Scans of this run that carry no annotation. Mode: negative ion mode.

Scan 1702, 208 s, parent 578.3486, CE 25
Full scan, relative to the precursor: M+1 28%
-----
110.9321 / 32
115.0391 / 100
172.9486 / 30
230.1017 / 49
244.2089 / 36
246.7301 / 38
255.2327 / 44
283.2656 / 48
297.2798 / 40
548.6104 / 30
-----

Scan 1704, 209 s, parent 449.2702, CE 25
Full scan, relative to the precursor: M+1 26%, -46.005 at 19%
-----
118.8989 / 26
119.8988 / 9
163.0706 / 11
180.9194 / 10
193.0531 / 50
301.2192 / 20
381.1617 / 16
381.3201 / 43
403.2613 / 100
-----

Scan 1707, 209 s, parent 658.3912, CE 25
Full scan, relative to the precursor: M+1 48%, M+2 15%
-----
99.9247 / 7
115.9196 / 4
116.9274 / 9
379.1579 / 100
393.1375 / 3
-----

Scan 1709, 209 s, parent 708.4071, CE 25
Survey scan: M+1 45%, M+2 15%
-----
99.9246 / 21
115.9196 / 19
116.9276 / 16
227.0488 / 4
379.1577 / 100
411.1630 / 4
429.1733 / 52
-----

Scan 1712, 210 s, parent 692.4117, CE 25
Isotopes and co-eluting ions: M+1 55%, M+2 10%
-----
76.9344 / 4
83.8837 / 4
99.9243 / 10
112.9845 / 10
115.9193 / 6
255.2328 / 14
279.2320 / 7
281.2473 / 12
283.2659 / 5
301.2241 / 7
362.1544 / 16
395.1526 / 15
412.1722 / 29
426.1523 / 9
480.3094 / 6
646.6146 / 17
692.4125 / 100
-----

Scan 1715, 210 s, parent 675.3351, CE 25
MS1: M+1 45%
-----
100.9328 / 8
115.9196 / 100
142.9845 / 5
144.8900 / 5
158.9744 / 90
174.9552 / 8
255.2340 / 6
279.2487 / 4
315.3563 / 5
372.4359 / 5
-----

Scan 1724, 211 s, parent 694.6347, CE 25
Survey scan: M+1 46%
-----
99.9245 / 42
115.9196 / 33
171.1015 / 28
174.9553 / 36
255.2332 / 100
256.2369 / 39
281.2482 / 68
282.2508 / 50
283.2636 / 60
301.1964 / 27
301.2324 / 47
397.1532 / 35
414.1842 / 38
447.1900 / 27
634.4016 / 51
648.6257 / 52
-----

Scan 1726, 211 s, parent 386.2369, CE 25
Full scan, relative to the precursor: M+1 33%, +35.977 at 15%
-----
99.9246 / 14
115.9194 / 15
128.8369 / 9
148.0427 / 41
194.1297 / 9
227.9602 / 19
270.8654 / 10
283.9799 / 12
301.2088 / 11
338.2736 / 18
340.2855 / 12
341.1404 / 23
386.2359 / 100
-----

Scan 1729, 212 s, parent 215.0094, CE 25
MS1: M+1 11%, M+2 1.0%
-----
214.9597 / 1
215.0092 / 100
215.0483 / 1
215.0571 / 1
215.1275 / 1
-----

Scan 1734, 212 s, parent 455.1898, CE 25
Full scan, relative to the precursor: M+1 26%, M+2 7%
-----
99.9247 / 100
100.9326 / 7
110.9296 / 3
115.9197 / 58
116.9276 / 40
172.9544 / 3
226.8195 / 10
255.2338 / 3
267.0330 / 7
280.0403 / 7
281.2467 / 4
301.2099 / 5
301.2433 / 3
423.1226 / 36
451.1575 / 19
455.1896 / 83
-----

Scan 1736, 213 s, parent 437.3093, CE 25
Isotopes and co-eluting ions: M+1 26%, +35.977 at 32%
-----
164.9261 / 2
255.2327 / 4
301.2152 / 4
400.0535 / 2
437.3094 / 100
-----

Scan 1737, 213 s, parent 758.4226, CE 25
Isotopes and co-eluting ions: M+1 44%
-----
99.9246 / 29
100.9322 / 3
115.9196 / 36
116.9277 / 14
239.0018 / 4
301.2328 / 4
411.1618 / 10
425.1436 / 8
429.1735 / 100
429.2410 / 4
443.1512 / 4
-----

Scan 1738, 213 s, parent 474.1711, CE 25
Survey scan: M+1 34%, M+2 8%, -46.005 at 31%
-----
94.9680 / 8
99.9246 / 76
100.9317 / 11
115.9195 / 100
118.8986 / 24
144.9223 / 34
164.0710 / 14
330.2536 / 12
428.3172 / 39
429.1764 / 40
430.1918 / 23
-----

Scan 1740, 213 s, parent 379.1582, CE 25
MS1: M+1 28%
-----
99.9246 / 18
100.9327 / 2
115.9197 / 9
116.9275 / 25
174.9554 / 6
242.9431 / 1
317.1586 / 2
322.0890 / 1
335.1688 / 3
349.1462 / 1
361.1479 / 2
367.1577 / 2
375.1266 / 4
379.1580 / 100
-----

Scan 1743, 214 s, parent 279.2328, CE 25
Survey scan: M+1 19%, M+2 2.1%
-----
279.1227 / 1
279.1613 / 1
279.2328 / 100
279.3055 / 1
-----

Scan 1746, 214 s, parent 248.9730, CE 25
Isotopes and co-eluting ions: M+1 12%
-----
112.9845 / 7
180.9113 / 1
248.9729 / 100
-----

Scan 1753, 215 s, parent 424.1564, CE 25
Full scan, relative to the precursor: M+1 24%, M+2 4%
-----
99.9247 / 92
100.9325 / 6
115.9196 / 81
116.9274 / 17
118.8987 / 18
144.9227 / 32
230.2332 / 4
335.1675 / 4
375.1259 / 3
379.1579 / 100
388.1729 / 8
393.1407 / 6
-----

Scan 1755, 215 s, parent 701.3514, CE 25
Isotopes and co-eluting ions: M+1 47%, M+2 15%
-----
99.9243 / 3
100.9324 / 11
115.9196 / 100
158.9746 / 97
226.7535 / 4
301.2210 / 4
-----

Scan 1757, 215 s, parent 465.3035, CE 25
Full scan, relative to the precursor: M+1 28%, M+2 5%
-----
96.9587 / 1
140.0109 / 1
174.9544 / 1
196.0369 / 1
227.1003 / 1
301.2238 / 1
329.2478 / 1
397.2302 / 1
465.3047 / 100
-----

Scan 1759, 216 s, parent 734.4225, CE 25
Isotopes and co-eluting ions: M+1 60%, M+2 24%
-----
99.9245 / 36
100.9328 / 4
115.9195 / 31
116.9274 / 23
255.2334 / 3
301.2345 / 4
304.0812 / 3
379.1592 / 25
401.1385 / 4
405.1734 / 100
411.1616 / 7
419.1537 / 8
425.1424 / 4
429.1731 / 56
443.1544 / 3
455.1889 / 11
-----

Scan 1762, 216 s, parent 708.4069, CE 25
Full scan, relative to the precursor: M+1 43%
-----
99.9247 / 25
104.9564 / 3
110.9321 / 3
115.9198 / 22
116.9275 / 18
301.2186 / 6
379.1577 / 100
393.1350 / 6
403.1635 / 11
405.1741 / 12
411.1624 / 7
425.1374 / 4
429.1737 / 52
602.0793 / 3
-----

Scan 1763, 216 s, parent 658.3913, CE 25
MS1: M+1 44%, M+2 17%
-----
99.9245 / 7
115.9199 / 4
116.9278 / 10
228.1046 / 3
301.2173 / 4
379.1580 / 100
393.1365 / 4
-----

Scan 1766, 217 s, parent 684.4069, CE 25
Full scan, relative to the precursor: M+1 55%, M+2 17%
-----
99.9246 / 19
115.9197 / 9
116.9274 / 18
227.0363 / 6
283.2645 / 8
301.2151 / 4
379.1579 / 100
393.1371 / 5
401.1452 / 3
405.1738 / 87
419.1539 / 7
480.3051 / 13
548.2878 / 5
-----

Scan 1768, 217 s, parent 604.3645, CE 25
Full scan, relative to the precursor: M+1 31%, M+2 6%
-----
144.8715 / 93
228.0311 / 84
228.0524 / 87
301.2319 / 100
-----

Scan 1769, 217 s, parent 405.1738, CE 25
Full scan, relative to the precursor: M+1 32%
-----
99.9248 / 33
100.9326 / 3
115.9198 / 17
116.9276 / 32
268.0415 / 1
276.0453 / 2
285.0435 / 2
294.0566 / 5
295.0629 / 1
361.1832 / 2
387.1631 / 3
399.1272 / 1
401.1434 / 8
405.1741 / 100
-----

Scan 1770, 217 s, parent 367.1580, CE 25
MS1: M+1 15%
-----
99.9248 / 8
100.9322 / 1
111.8444 / 1
115.9200 / 6
116.9276 / 24
117.9354 / 1
122.1391 / 1
149.9907 / 1
227.1925 / 2
227.2154 / 1
299.2610 / 1
301.2109 / 2
323.1670 / 2
337.1500 / 2
355.1576 / 3
367.1581 / 100
-----

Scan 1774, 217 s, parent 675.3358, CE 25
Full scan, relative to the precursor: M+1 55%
-----
100.9327 / 10
115.9196 / 100
158.9746 / 92
226.9505 / 17
301.2218 / 15
537.5563 / 7
-----

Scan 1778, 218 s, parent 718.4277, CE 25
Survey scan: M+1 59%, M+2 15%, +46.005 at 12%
-----
89.1169 / 8
99.9246 / 37
115.9197 / 24
168.0235 / 10
265.9195 / 9
287.0718 / 9
301.2373 / 17
362.1544 / 11
388.1705 / 40
412.1707 / 31
421.1701 / 23
718.4271 / 100
-----

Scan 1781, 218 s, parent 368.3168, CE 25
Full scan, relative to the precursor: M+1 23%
-----
99.9247 / 5
116.9277 / 1
130.0864 / 42
324.3276 / 3
368.3166 / 100
-----

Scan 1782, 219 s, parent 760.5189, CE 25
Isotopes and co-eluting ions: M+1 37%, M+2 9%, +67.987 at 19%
-----
99.9245 / 5
110.9282 / 1
115.9193 / 3
116.9277 / 3
228.8603 / 1
259.1359 / 1
281.2469 / 3
405.1750 / 9
455.1887 / 5
731.5290 / 1
760.5190 / 100
-----

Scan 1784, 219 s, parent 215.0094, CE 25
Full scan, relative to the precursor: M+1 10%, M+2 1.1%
-----
214.9608 / 1
214.9703 / 1
215.0092 / 100
215.0482 / 1
215.0585 / 1
215.1272 / 1
-----

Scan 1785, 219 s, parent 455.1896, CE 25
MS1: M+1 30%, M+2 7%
-----
99.9247 / 100
100.9324 / 6
115.9197 / 45
116.9277 / 43
172.9534 / 4
267.0331 / 6
280.0406 / 4
301.2172 / 5
320.0715 / 3
423.1221 / 13
451.1588 / 20
455.1894 / 83
-----

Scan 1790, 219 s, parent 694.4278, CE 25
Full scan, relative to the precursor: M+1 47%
-----
99.9248 / 18
110.9275 / 5
115.9194 / 8
174.9546 / 8
255.2319 / 9
278.0546 / 5
301.2342 / 10
305.2474 / 6
370.1628 / 6
388.1709 / 66
403.1582 / 7
421.1675 / 15
466.0110 / 6
634.4091 / 7
648.6303 / 31
691.5598 / 5
694.4269 / 100
-----

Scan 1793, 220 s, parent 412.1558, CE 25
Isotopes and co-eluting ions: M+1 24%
-----
99.9245 / 80
110.9295 / 15
115.9197 / 80
116.9276 / 33
133.0651 / 16
144.9225 / 45
148.0433 / 41
155.9508 / 15
367.1573 / 100
-----

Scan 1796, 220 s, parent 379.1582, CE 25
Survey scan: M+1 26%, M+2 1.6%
-----
99.9247 / 19
100.9326 / 2
115.9196 / 11
116.9275 / 27
174.9552 / 11
242.9433 / 1
317.1593 / 1
322.0868 / 1
335.1685 / 3
361.1487 / 2
367.1566 / 1
375.1273 / 4
379.1580 / 100
-----

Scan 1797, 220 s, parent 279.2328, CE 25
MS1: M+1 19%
-----
279.1223 / 1
279.1607 / 1
279.2327 / 100
279.3060 / 1
-----

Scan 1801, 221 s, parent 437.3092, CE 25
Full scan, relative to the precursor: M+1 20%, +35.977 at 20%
-----
152.9947 / 4
164.9270 / 2
189.0159 / 2
226.8422 / 4
301.2123 / 3
369.3202 / 15
437.3099 / 100
-----

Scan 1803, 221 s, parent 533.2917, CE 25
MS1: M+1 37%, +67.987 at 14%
-----
465.3042 / 100
533.2886 / 8
-----

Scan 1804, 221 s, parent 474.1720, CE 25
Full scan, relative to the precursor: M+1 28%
-----
99.9249 / 95
115.9198 / 100
118.8990 / 41
144.8772 / 25
144.9238 / 26
381.7991 / 29
406.1743 / 33
428.3174 / 50
474.1653 / 28
-----

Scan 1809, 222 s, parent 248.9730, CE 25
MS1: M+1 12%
-----
112.9846 / 5
180.9120 / 1
248.9727 / 100
-----

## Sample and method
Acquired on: Thermo Q Exactive Plus Orbitrap
Run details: method: negative mode, reversed phase C18; run type: pooled QC; chromatography: Reversed phase; ACQUITY UPLC CSH C18 (100 x 2.1mm,1.7um); material: Liver
Data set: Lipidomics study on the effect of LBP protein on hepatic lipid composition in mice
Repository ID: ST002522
